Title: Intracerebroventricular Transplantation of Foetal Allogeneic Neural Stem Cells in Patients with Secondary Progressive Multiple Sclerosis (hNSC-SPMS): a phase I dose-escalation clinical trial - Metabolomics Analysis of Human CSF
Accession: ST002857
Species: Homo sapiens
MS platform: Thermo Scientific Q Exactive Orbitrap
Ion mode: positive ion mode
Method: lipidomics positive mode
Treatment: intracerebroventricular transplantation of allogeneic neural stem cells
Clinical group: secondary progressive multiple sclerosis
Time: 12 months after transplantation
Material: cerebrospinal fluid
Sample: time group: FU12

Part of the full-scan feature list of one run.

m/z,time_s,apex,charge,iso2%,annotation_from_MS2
477.146,137,3.6e6,1,24,
237.079,137,2.1e6,-,-,
338.341,137,1.9e6,1,-,
540.123,137,1.2e6,1,28,
499.128,137,7.5e5,1,25,
535.199,137,3.9e5,-,-,
505.086,137,3.5e5,1,-,
688.160,138,3.1e5,-,-,
463.130,139,3.9e7,1,24,
480.157,139,3.9e7,1,26,
505.177,139,1.0e7,1,23,
429.088,139,7.6e6,1,21,
485.112,139,6.5e6,1,25,
415.036,139,3.8e6,1,22,
523.188,139,1.9e6,1,22,
359.028,139,1.2e6,-,-,
507.095,139,1.1e6,1,29,
489.146,139,1.1e6,1,22,
501.086,139,1.0e6,1,37,
447.099,139,9.4e5,1,22,
484.151,139,8.0e5,-,-,
486.146,139,8.0e5,1,25,
433.137,139,6.9e5,1,15,
475.094,139,5.8e5,1,23,
545.120,139,5.7e5,1,37,
487.166,139,5.7e5,1,-,
391.090,139,4.4e5,1,15,
326.964,139,3.5e5,-,-,
401.075,139,3.5e5,1,18,
605.177,139,3.4e5,-,-,
642.209,141,2.7e6,1,40,
690.139,141,1.8e6,1,43,
547.224,141,8.9e5,1,29,
467.124,141,7.5e5,1,-,
341.016,141,5.1e5,-,-,
628.194,142,1.8e8,1,45,
633.149,142,7.6e6,1,39,
611.168,142,7.1e6,1,38,
593.157,142,4.7e6,1,36,
649.123,142,1.9e6,1,48,
655.131,142,4.1e5,1,30,
669.220,143,1.9e7,1,41,
656.225,143,1.3e6,1,41,
577.125,143,6.5e5,1,31,
242.073,143,3.9e5,-,-,
776.231,144,2.1e6,1,-,
284.294,146,6.3e5,1,-,
568.191,149,1.9e7,1,34,
519.139,149,5.2e6,1,30,
609.218,149,2.4e6,1,30,
614.142,149,1.4e6,1,38,
503.107,149,6.7e5,1,30,
573.146,149,6.0e5,1,30,
551.165,149,4.5e5,1,31,
523.097,151,1.0e6,1,25,
391.284,152,7.1e6,1,4,
630.173,152,6.9e6,1,42,
149.023,152,1.5e6,1,-,
413.266,152,1.5e6,1,4,
635.128,152,1.4e6,1,39,
595.136,152,1.4e6,1,35,
279.159,152,1.0e6,1,-,
209.081,152,7.8e5,1,-,
191.070,152,7.1e5,1,-,C11H11O3+
449.337,152,5.7e5,1,-,
583.154,152,5.7e5,1,31,
478.389,152,5.0e5,1,-,
167.034,152,3.9e5,1,-,
655.194,152,3.7e5,1,44,
613.146,152,3.6e5,-,-,
475.003,152,3.0e5,1,26,
702.213,153,3.4e7,1,52,
743.239,153,9.7e6,1,51,
707.168,153,1.2e6,1,52,
667.176,153,6.2e5,1,42,
723.142,153,4.3e5,1,59,
730.244,153,3.4e5,1,43,
690.139,154,1.1e6,-,-,
692.138,154,5.0e5,1,-,
371.315,154,4.3e5,1,-,
688.160,158,3.3e5,-,-,
642.210,160,3.8e6,1,41,
338.342,160,2.8e6,1,3,
683.236,160,1.2e6,1,38,
776.232,161,2.8e6,1,58,
817.258,161,2.1e6,1,59,
762.180,166,6.6e5,1,56,
891.277,169,3.1e5,1,64,
244.139,180,8.8e5,1,-,
203.113,187,1.3e6,1,14,
263.170,187,7.5e5,1,14,
200.060,187,6.1e5,1,-,
219.091,187,4.1e5,1,7,
260.117,187,3.3e5,1,-,
663.454,191,3.7e5,1,-,
399.178,217,3.6e5,1,-,
256.263,226,1.1e6,1,-,C16H34NO+
284.295,227,6.7e5,-,-,
377.215,238,4.6e5,-,-,
419.243,251,3.8e5,-,-,
209.117,260,1.5e6,-,-,C12H17O3+
358.201,261,1.7e6,-,-,C21H28NO4+
183.186,264,5.9e5,-,-,C11H23N2+
155.154,270,2.9e5,-,-,C9H19N2+
418.259,272,6.7e5,1,5,C24H36NO5+
197.201,274,8.3e5,-,-,C12H25N2+
478.316,274,5.5e5,-,-,
466.259,274,4.2e5,-,-,C28H36NO5+
376.212,276,2.0e6,-,-,Bisphenol A (2;3-dihydroxypropyl) glycidyl ether; C21H26O5 [M+NH4]+
436.269,276,9.5e5,1,-,
191.107,276,4.4e5,-,-,
484.269,281,8.4e5,-,-,C28H38NO6+
359.205,281,4.1e5,-,-,
394.222,282,2.4e6,1,4,C21H28O6 [M+NH4]+
377.196,282,3.4e5,-,-,
200.060,286,1.1e6,1,-,
219.091,286,9.9e5,1,5,
132.138,286,5.9e5,1,-,C7H18NO+
260.117,286,5.5e5,1,-,
345.125,286,4.3e5,1,25,
279.148,286,4.1e5,1,-,
202.092,286,3.5e5,-,-,
361.102,286,3.3e5,1,-,
203.113,287,2.1e6,1,13,
184.082,287,1.5e6,1,13,
263.170,287,1.1e6,1,14,
244.140,287,9.9e5,1,14,
199.999,287,4.7e5,-,-,
218.032,287,4.3e5,-,-,
159.019,287,3.6e5,-,-,
219.030,287,3.3e5,-,-,
199.001,289,1.0e6,1,40,
139.988,289,5.1e5,-,-,
